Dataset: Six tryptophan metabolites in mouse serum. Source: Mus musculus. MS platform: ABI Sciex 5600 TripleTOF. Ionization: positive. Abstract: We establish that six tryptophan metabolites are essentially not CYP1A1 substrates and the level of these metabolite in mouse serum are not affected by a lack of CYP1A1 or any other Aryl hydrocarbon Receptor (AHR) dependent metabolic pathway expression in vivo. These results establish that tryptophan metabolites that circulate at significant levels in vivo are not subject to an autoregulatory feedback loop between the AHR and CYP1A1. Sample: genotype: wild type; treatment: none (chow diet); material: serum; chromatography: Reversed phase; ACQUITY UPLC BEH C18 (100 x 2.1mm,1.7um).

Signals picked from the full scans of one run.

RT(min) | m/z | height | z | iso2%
16.66 | 608.3871 | 1.1e3 | - | -
16.66 | 578.5131 | 1.1e3 | - | -
16.66 | 702.4633 | 1.0e3 | - | -
16.66 | 491.3684 | 9.2e2 | - | -
16.66 | 439.2344 | 9.0e2 | - | -
16.66 | 817.6098 | 8.8e2 | - | -
16.66 | 606.4441 | 8.5e2 | - | -
16.66 | 658.5019 | 8.5e2 | - | -
16.66 | 609.3909 | 7.2e2 | - | -
16.66 | 598.3799 | 6.4e2 | - | -
16.66 | 644.5262 | 6.2e2 | - | -
16.66 | 665.4221 | 6.2e2 | - | -
16.66 | 664.9316 | 6.0e2 | - | -
16.66 | 610.3953 | 5.5e2 | - | -
16.66 | 635.5188 | 5.4e2 | - | -
16.66 | 687.4370 | 4.9e2 | - | -
16.66 | 648.4243 | 4.9e2 | - | -
16.66 | 643.4436 | 3.5e2 | - | -
16.66 | 615.4884 | 3.4e2 | - | -
16.71 | 799.5968 | 1.6e3 | - | -
16.71 | 697.4561 | 1.1e3 | - | -
16.71 | 840.6358 | 8.6e2 | - | -
16.71 | 645.4639 | 7.2e2 | - | -
16.71 | 897.6744 | 5.7e2 | - | -
16.71 | 719.5569 | 3.9e2 | - | -
16.71 | 591.8885 | 3.5e2 | - | -
16.75 | 326.1604 | 2.4e3 | - | -
16.75 | 365.1871 | 9.2e2 | - | -
16.75 | 378.3300 | 6.6e2 | - | -
16.75 | 814.6152 | 6.2e2 | - | -
16.75 | 701.4531 | 4.9e2 | - | -
16.75 | 661.9508 | 3.2e2 | - | -
16.75 | 703.5418 | 3.0e2 | - | -
16.79 | 341.1620 | 1.0e3 | - | -
16.79 | 619.4318 | 6.1e2 | - | -
16.79 | 633.1418 | 4.4e2 | - | -
16.84 | 536.4025 | 1.3e3 | - | -
16.84 | 377.3240 | 1.0e3 | - | -
16.84 | 526.4278 | 9.2e2 | - | -
16.84 | 494.3558 | 4.2e2 | - | -
16.84 | 654.4322 | 4.2e2 | - | -
16.88 | 400.3090 | 1.3e3 | - | -
16.88 | 575.4088 | 9.5e2 | - | -
16.88 | 706.2076 | 7.4e2 | - | -
16.88 | 570.4524 | 6.7e2 | - | -
16.88 | 591.4921 | 4.4e2 | - | -
16.88 | 138.9778 | 2.7e2 | - | -
16.92 | 380.2742 | 2.1e3 | - | -
16.92 | 381.2866 | 9.6e2 | - | -
16.92 | 510.4322 | 4.6e2 | - | -
16.92 | 495.3607 | 4.3e2 | - | -
16.92 | 355.0676 | 3.7e2 | - | -
16.92 | 245.8788 | 3.2e2 | - | -
16.92 | 371.0545 | 2.5e2 | - | -
16.97 | 359.3126 | 2.8e3 | 1 | -
16.97 | 297.6552 | 2.6e3 | - | -
16.97 | 341.3029 | 2.2e3 | 1 | -
16.97 | 482.4013 | 1.6e3 | - | -
16.97 | 403.3497 | 1.1e3 | - | -
16.97 | 674.4426 | 8.2e2 | - | -
16.97 | 465.3735 | 7.6e2 | - | -
16.97 | 708.5014 | 7.0e2 | - | -
16.97 | 634.4086 | 4.6e2 | - | -
16.97 | 843.6228 | 4.3e2 | - | -
16.97 | 122.9627 | 2.6e2 | - | -
17.01 | 565.3472 | 2.9e3 | - | -
17.01 | 343.2609 | 2.3e3 | 1 | -
17.01 | 438.3768 | 1.7e3 | 1 | -
17.01 | 676.4495 | 1.5e3 | - | -
17.01 | 677.4493 | 1.2e3 | - | -
17.01 | 394.3500 | 1.1e3 | - | -
17.01 | 584.3823 | 1.1e3 | - | -
17.01 | 421.3493 | 1.0e3 | - | -
17.01 | 422.3803 | 9.1e2 | - | -
17.01 | 447.1138 | 6.3e2 | - | -
17.01 | 945.7160 | 5.6e2 | - | -
17.01 | 759.4906 | 5.4e2 | - | -
17.01 | 466.4069 | 5.4e2 | - | -
17.01 | 708.4603 | 4.5e2 | - | -
17.01 | 401.3112 | 4.3e2 | - | -
17.01 | 949.7559 | 3.7e2 | - | -
17.01 | 573.2974 | 3.5e2 | - | -
17.05 | 730.2395 | 2.9e3 | - | -
17.05 | 800.6062 | 9.9e2 | 1 | -
17.05 | 765.6149 | 7.9e2 | - | -
17.05 | 659.4432 | 6.1e2 | - | -
17.05 | 604.5344 | 5.5e2 | - | -
17.05 | 678.4615 | 5.3e2 | - | -
17.05 | 241.8822 | 3.8e2 | - | -
17.05 | 90.5062 | 3.2e2 | - | -
17.09 | 743.4808 | 5.2e2 | - | -
17.09 | 439.3378 | 4.2e2 | - | -
17.09 | 741.9496 | 3.7e2 | - | -
17.14 | 705.4735 | 8.3e2 | - | -
17.18 | 383.1649 | 2.8e3 | - | -
17.18 | 675.5084 | 1.6e3 | - | -
17.18 | 283.2612 | 1.5e3 | - | -
17.18 | 839.6301 | 1.4e3 | - | -
17.18 | 673.4951 | 1.3e3 | - | -
17.18 | 570.2777 | 1.3e3 | - | -
